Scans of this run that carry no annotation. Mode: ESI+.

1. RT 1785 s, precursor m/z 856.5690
183.9766 15
522.4774 4
660.4683 6
671.6340 26
676.6016 4
700.5363 14
712.5085 24
715.5542 4
726.4716 19
737.5742 5
738.5608 6
754.5602 3
756.4716 7
769.4888 95
770.5906 9
797.6012 5
806.7161 4
820.6426 38
824.7214 4
838.5938 100
839.5665 4

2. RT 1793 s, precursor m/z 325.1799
324.2299 2
324.2685 1
324.3273 1
324.9878 16
325.0490 1
325.0857 1
325.1155 1
325.1801 100
325.2514 1
325.3168 2
325.3426 1

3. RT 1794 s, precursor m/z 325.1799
95.1087 4
167.1515 6
207.1274 4
211.2249 4
213.1563 9
219.1099 5
227.1413 5
237.1680 10
251.1234 7
253.2554 7
259.2406 5
265.0859 16
267.2365 9
269.2083 6
277.1147 5
279.1758 20
281.2738 9
283.1801 8
289.2811 13
297.0148 8
307.1869 100
308.2173 7

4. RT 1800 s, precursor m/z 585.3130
195.0547 100
301.2341 7
353.1743 5
355.2970 6
373.2366 5
374.0591 19
380.8571 7
430.3875 6
455.2480 6
480.4405 6
497.4022 7
504.3761 13
509.3398 11
511.5193 5
522.4325 31
525.3510 14
527.3264 22
540.2770 33
541.1328 6
566.9288 16
567.5521 49
568.3982 17

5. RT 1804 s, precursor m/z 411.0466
217.0178 100
231.0779 4
329.2428 25

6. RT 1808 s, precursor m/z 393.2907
71.1035 17
113.0797 36
114.0602 29
115.1292 8
148.9841 73
149.9897 80
150.9409 51
154.9803 27
166.9455 16
168.0917 18
169.0072 13
260.9426 8
261.9823 17
263.0916 24
279.1096 20
280.1021 79
281.1033 100
333.2296 6
348.2473 6
357.2963 4
375.2811 50
376.2236 7

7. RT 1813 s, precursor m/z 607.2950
216.9138 16
323.1837 15
413.2584 100
589.4411 3

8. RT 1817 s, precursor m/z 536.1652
147.0654 6
149.0448 62
167.0553 13
221.0841 13
223.0635 10
225.0427 4
239.0946 6
281.0511 84
299.0617 100
326.9658 8
341.0180 12
344.9763 29
355.0692 3
359.0283 15
415.0365 42

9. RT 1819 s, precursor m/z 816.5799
183.9389 17
184.9546 3
629.5088 7
630.6067 10
631.5720 89
639.6041 3
657.6246 5
675.5309 12
676.4667 76
716.4962 43
757.4343 4
780.5819 20
798.5483 100
799.6273 8

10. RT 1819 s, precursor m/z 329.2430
98.9842 46
116.9680 5
174.9915 3
176.9888 2
183.0627 2
195.0359 13
255.1205 3
268.2634 8
329.2429 100

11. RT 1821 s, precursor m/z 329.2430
137.0572 3
174.9634 9
176.9561 6
182.9911 4
197.0546 3
250.9706 45
251.8480 4
252.9355 100
255.1226 8
268.2248 19
269.0963 7
284.2132 7
287.1043 3
293.1979 4
311.0473 27
312.1086 8

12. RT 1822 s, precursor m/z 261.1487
121.0453 4
129.1298 10
135.1114 5
163.1578 11
187.0692 27
191.2187 20
201.0818 14
203.0822 12
205.1533 12
216.0785 6
217.0795 3
219.0185 9
220.1605 5
225.1523 10
233.2215 16
243.1530 100
244.1545 23

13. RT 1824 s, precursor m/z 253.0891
109.0868 5
125.1565 6
137.0671 9
151.1968 8
153.1913 4
155.1224 4
169.0634 12
175.1013 4
177.0392 5
179.2084 6
193.1287 29
195.0575 58
197.1590 14
209.9486 5
211.0500 96
211.8404 4
217.2218 28
218.1002 4
235.1873 100
236.1990 5

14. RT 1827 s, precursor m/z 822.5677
184.0218 16
431.2225 4
623.5299 10
637.5839 10
681.4940 11
746.5563 4
762.5735 4
763.5720 9
786.6516 12
804.5946 100
805.6925 4

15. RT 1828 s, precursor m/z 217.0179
111.0947 11
121.0886 4
129.0260 9
147.1308 15
155.0117 54
155.8061 7
157.0293 100
157.9730 12
171.1680 3
173.0664 51
173.9983 4
175.2067 27
175.9565 82
185.2345 9
189.0149 5
199.2060 76
200.1162 7

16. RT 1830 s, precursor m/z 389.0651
93.1051 25
106.9241 29
111.1163 27
114.0074 28
115.8814 35
149.0229 64
206.9767 30
260.8556 26
275.1934 26
296.3290 44
329.2412 100
360.7661 25

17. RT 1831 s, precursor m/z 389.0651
83.0372 11
137.0517 8
167.0832 13
216.9520 20
257.1262 8
267.2928 19
268.1324 7
277.2305 11
279.1781 17
296.2972 10
325.3855 14
326.2005 60
329.1322 28
331.0850 23
343.2104 25
344.2314 56
345.0739 8
346.2774 7
348.2976 10
353.3694 8
371.3074 100
372.3615 28

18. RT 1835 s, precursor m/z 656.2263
206.9997 7
223.0331 27
297.1219 5
341.2800 4
355.0313 38
371.0572 100
372.2403 4
388.9297 4
429.0959 5
445.0998 42
593.1025 43
611.2913 3
638.3126 8
639.3577 4

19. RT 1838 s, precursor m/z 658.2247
223.0307 17
223.9613 7
225.0400 12
355.1474 17
356.1465 16
357.0293 26
371.0125 45
372.0207 46
373.0513 82
445.2205 9
446.0876 14
447.0943 38
521.1870 7
577.5742 11
593.8322 8
595.2087 100
598.4586 8
600.4377 9
613.4738 11
614.5629 8
640.2507 58
641.4279 23

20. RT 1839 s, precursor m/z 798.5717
184.0463 4
407.1802 3
532.4180 3
613.5023 10
639.5859 5
657.4567 20
762.4370 6
780.5105 100
781.5345 5

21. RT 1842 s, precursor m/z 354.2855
103.0602 100
175.0702 68
267.0739 8
309.3318 4
336.2981 9
337.2232 39

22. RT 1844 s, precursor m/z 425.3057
267.2160 4
301.2606 5
313.2209 7
323.2633 4
341.2281 29
369.2531 100
370.1763 7
384.2346 7
407.3129 16

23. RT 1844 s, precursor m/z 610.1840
149.0449 16
167.0554 3
221.0843 29
239.0949 12
266.9991 6
281.0514 14
285.0099 29
299.0620 22
344.9761 5
355.0700 100
400.9843 12
415.0368 9
418.9957 7

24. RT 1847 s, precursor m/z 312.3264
152.1410 13
153.0739 6
164.1237 7
166.1966 7
181.1584 11
183.0619 14
192.1438 6
207.1724 8
224.1404 6
239.2732 9
250.9683 9
252.1263 12
253.1939 18
254.2338 12
255.1742 7
257.2065 7
267.1861 66
276.2878 14
277.2049 11
284.3261 16
294.1689 100
295.1283 41

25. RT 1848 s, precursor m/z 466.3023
99.0159 6
123.0983 7
137.1118 4
239.1904 4
305.1907 4
312.3304 14
335.2019 6
336.3732 4
345.0793 4
352.3287 4
367.2103 3
368.3348 4
378.1747 5
385.1096 8
392.3800 3
403.1324 21
406.4710 9
409.3153 3
420.3589 8
421.2737 84
448.3295 100
449.1736 41

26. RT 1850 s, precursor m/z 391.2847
113.0485 34
148.9593 100
166.9659 19
233.0432 4
260.9621 22
279.0957 99
289.1400 4
373.4269 4

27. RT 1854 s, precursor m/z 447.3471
141.1478 67
149.0191 5
289.0988 100
307.1658 32
343.1273 7
383.7524 3
388.4038 4
389.2984 4
401.4868 4
402.2193 8
429.2971 19
430.3568 11
431.1405 65

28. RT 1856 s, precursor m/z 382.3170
103.0118 100
175.1060 55
308.1915 3
322.2541 5
323.2832 9
336.6733 6
337.3011 33
341.2307 5
346.3698 4
347.3499 3
364.2576 26
365.1602 8

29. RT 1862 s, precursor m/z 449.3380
123.0680 6
142.1370 9
167.0550 5
195.0138 6
290.0352 7
309.1053 9
313.3611 6
361.3162 19
367.1586 6
375.1639 16
386.1796 7
389.2022 31
391.2712 8
393.0968 9
403.3482 11
404.2805 21
405.2491 6
413.4402 7
417.3103 8
431.3049 100
432.4036 13
433.1482 16

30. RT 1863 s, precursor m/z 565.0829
214.8665 4
221.1386 3
253.1847 3
341.1943 7
343.0749 4
355.2690 3
371.1341 100
403.2884 6
421.1906 3
424.8847 4
475.1139 5
477.2046 20
484.5356 4
502.4382 5
505.0765 9
507.2109 6
523.2244 4
535.7108 5
546.6163 16
547.4185 31
548.3988 5
549.1312 7

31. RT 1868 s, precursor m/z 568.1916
371.0645 41
505.5288 9
519.0939 100
523.3841 15
550.4272 9
551.4223 8

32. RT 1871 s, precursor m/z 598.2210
371.0667 13
372.0649 9
373.0688 31
505.1118 6
520.2476 9
521.1455 100

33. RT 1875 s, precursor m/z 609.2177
195.0616 16
267.2561 19
355.1101 26
415.3821 22
436.3190 12
463.3387 11
486.2064 11
495.3152 12
509.3206 13
523.1088 10
527.5913 11
530.6901 13
532.1095 10
549.4302 25
563.5876 12
564.6817 15
573.4085 13
578.1221 15
590.5645 53
591.4541 100
592.4869 19
600.5782 18

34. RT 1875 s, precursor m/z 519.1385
147.0662 5
149.0449 71
167.0552 14
221.0843 15
223.0644 8
225.0428 5
239.0947 4
281.0512 95
299.0619 100
326.9651 11
341.0188 10
344.9760 42
359.0280 14
415.0370 21

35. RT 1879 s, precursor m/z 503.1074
147.0656 9
149.0449 100
167.0554 20
221.0842 20
239.0948 9
281.0512 59
299.0619 72
326.9655 13
341.0180 13
344.9763 43
359.0287 18
415.0367 39

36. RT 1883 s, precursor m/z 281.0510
105.0593 7
109.0671 4
123.1595 5
151.1435 6
165.2090 6
179.1870 5
205.1190 3
207.0448 8
211.2271 11
220.2778 4
221.1121 85
222.0571 4
223.1456 7
224.1473 4
225.1899 6
235.0513 9
238.1078 3
239.1919 4
253.2460 5
263.2484 100
264.1635 7
265.0589 6

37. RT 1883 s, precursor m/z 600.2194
372.9977 16
374.0352 9
375.0610 17
507.1844 4
522.2405 16
523.1172 100

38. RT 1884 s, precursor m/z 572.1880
372.2257 5
373.1749 18
374.1709 7
375.2115 21
522.2839 9
523.1907 100
527.3921 4
537.3925 3
554.3661 8
555.4193 10

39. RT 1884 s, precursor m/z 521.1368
281.0068 23
281.9667 12
282.9842 34
502.3533 4
503.4936 6
505.0403 100
505.7386 5

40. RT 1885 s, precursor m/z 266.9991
123.1345 12
127.0958 4
137.1368 5
151.1867 3
153.0761 6
154.9815 4
165.2015 4
167.1435 5
169.1674 23
193.1042 7
203.1537 5
207.1162 7
209.1961 11
211.1121 22
221.2791 8
223.1585 3
225.2414 9
231.1876 21
239.2872 4
249.1853 100
249.9883 4

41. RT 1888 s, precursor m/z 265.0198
121.0500 6
135.0651 6
137.0576 6
148.9850 8
151.1699 7
161.0489 6
165.0005 8
169.1053 6
191.0696 7
193.1928 8
203.0459 5
205.1602 15
206.0088 8
207.1351 11
209.0830 6
220.0938 5
221.1516 9
223.0443 12
229.2195 15
246.1381 8
247.1209 100
248.1020 12

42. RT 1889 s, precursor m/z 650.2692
183.9911 25
371.1368 23
465.4246 67
477.2529 16
518.5966 33
519.2566 55
520.4044 21
527.4703 17
573.5530 25
574.4966 21
587.6167 21
590.3394 36
592.2846 56
597.4063 17
605.3189 71
606.5902 18
607.4536 15
614.5050 29
631.9457 72
632.6213 100
633.6013 52
641.9624 18

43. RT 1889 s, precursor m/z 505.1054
147.0656 8
149.0448 100
150.0440 8
151.0416 27
167.0554 16
169.0518 7
221.0842 13
239.0949 7
281.0514 37
282.0518 12
283.0482 36
299.0617 40
300.0618 14
301.0591 41
328.9644 11
343.0162 12
344.9766 13
345.9758 8
346.9738 37
361.0258 16
400.9802 6
417.0352 39

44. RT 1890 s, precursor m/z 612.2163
149.0448 71
151.0421 20
221.0842 62
222.0845 19
223.0798 29
225.0410 10
239.0948 35
266.9991 25
281.0521 27
283.0482 27
285.0095 94
286.0090 45
287.0067 69
299.0616 38
300.0616 14
301.0584 36
355.0696 83
356.0712 41
357.0673 100
402.9824 46
418.9904 13
420.9932 18

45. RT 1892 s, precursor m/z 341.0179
121.1138 7
137.0537 11
151.1263 10
171.0684 8
201.1846 11
209.1270 12
233.1958 8
253.2180 7
267.0332 17
281.2701 55
282.7181 14
285.2715 35
295.1126 26
296.1688 19
299.2526 64
305.1622 33
309.2354 10
313.2246 9
323.2607 100
324.9396 93
326.0370 52
326.7015 9

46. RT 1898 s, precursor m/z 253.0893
151.1736 6
168.9554 7
174.9764 7
177.1194 3
189.0022 4
193.0604 13
194.9669 73
197.2301 10
207.0829 13
210.9671 89
217.2222 20
225.2234 4
235.1111 100
236.1974 5

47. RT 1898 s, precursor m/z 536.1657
147.0658 6
149.0450 69
167.0554 15
221.0842 14
223.0636 9
225.0430 9
239.0947 7
281.0514 83
299.0620 100
326.9659 11
341.0182 10
344.9765 35
359.0288 13
415.0369 20

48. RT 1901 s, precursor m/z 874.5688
184.1108 9
524.4892 5
590.2665 12
601.6190 5
622.5576 6
636.5625 4
660.5035 6
662.6060 6
689.7639 96
702.5619 20
733.6974 5
754.5820 5
756.6351 21
787.5275 17
806.6019 9
814.5450 5
815.6444 7
824.6772 29
838.6473 8
842.6506 14
856.6177 100
857.7111 13

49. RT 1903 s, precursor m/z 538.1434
104.1071 100
149.0449 92
151.0416 21
167.0554 16
184.0728 20
221.0837 12
223.0664 10
281.0514 74
282.0520 28
283.0483 74
299.0619 79
300.0617 38
301.0591 92
343.0147 14
344.9774 12
346.9736 25
361.0273 24
415.0346 11
417.0348 80
419.8530 13
477.2716 10
478.8638 14

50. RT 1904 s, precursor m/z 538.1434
281.0277 10
282.0443 4
283.0527 8
493.4133 5
505.0726 33
519.4301 3
521.0849 100

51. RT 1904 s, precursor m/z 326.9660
98.9844 18
174.9923 4
296.9174 1
311.9402 2
326.9651 100

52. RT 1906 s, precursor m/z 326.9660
174.9380 13
239.2408 5
250.9279 100
267.1243 6
281.1590 4
285.1853 4
308.3153 6
309.1652 10

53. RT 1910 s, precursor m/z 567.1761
184.0494 15
223.0894 6
224.0185 8
280.9473 8
282.0554 18
297.0870 9
298.3677 15
299.1686 16
300.0588 17
397.2143 6
479.3602 8
493.3469 8
503.3985 15
504.4010 15
507.4053 11
509.2675 13
521.5084 71
522.1657 100
531.5364 7
548.4870 31
549.3716 77
550.5579 7

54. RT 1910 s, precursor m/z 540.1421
123.1313 3
235.1625 3
283.1548 12
284.1711 5
285.0910 7
340.3039 4
441.3894 5
455.1974 3
459.5533 11
463.2632 4
477.4178 33
479.3260 8
482.4739 7
495.1756 44
497.1103 3
505.3498 6
507.0013 26
521.5372 3
522.5368 27
523.2050 100
523.9936 4

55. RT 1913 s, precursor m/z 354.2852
103.0348 100
175.0328 68
266.9423 20
309.1382 4
336.2914 9
337.2000 38

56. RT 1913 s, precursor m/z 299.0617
109.1017 68
146.8365 42
151.0245 100
159.1186 52
169.9835 46
176.8506 39
233.1015 57
247.7872 52
261.1811 44
280.2647 62
281.1883 52

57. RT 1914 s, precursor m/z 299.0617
109.0943 8
123.1586 6
171.1137 6
183.1733 5
199.0578 34
210.9985 7
217.0932 6
221.1265 9
225.0983 7
236.1539 6
239.1558 27
240.1874 9
241.0949 11
253.2467 18
254.2914 11
257.1200 12
263.2488 11
271.2813 12
280.2454 15
281.2524 100
282.1359 13
283.0770 69

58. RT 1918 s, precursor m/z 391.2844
113.0795 33
148.9727 100
166.9776 20
233.0617 3
261.0283 22
275.0418 3
279.1180 91
373.3003 5

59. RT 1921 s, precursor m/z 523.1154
183.8061 9
223.0608 36
224.1469 15
225.0332 24
281.0072 56
282.0349 31
283.0826 72
297.1615 20
298.9801 53
300.0997 11
301.0750 20
459.4549 26
460.3014 21
463.4260 18
477.5815 26
478.5198 10
481.1864 7
487.5061 9
504.5484 61
505.3471 100
506.3137 8
507.1427 17

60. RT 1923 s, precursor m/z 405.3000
71.0755 13
85.0850 30
99.1196 40
113.0171 36
127.0508 24
141.0688 58
149.0057 24
233.1114 10
247.0146 100
261.0752 47
265.1230 28
274.2689 6
275.1703 56
279.1309 12
289.0954 47
293.1199 14
307.1956 19
342.2148 10
345.2473 10
360.1747 13
387.3558 32
388.3342 10

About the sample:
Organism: Mus musculus
Acquired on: LTQ Orbitrap Velos Pro
Time: 1 days
Method: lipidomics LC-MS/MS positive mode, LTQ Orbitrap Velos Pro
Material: lung
Dataset: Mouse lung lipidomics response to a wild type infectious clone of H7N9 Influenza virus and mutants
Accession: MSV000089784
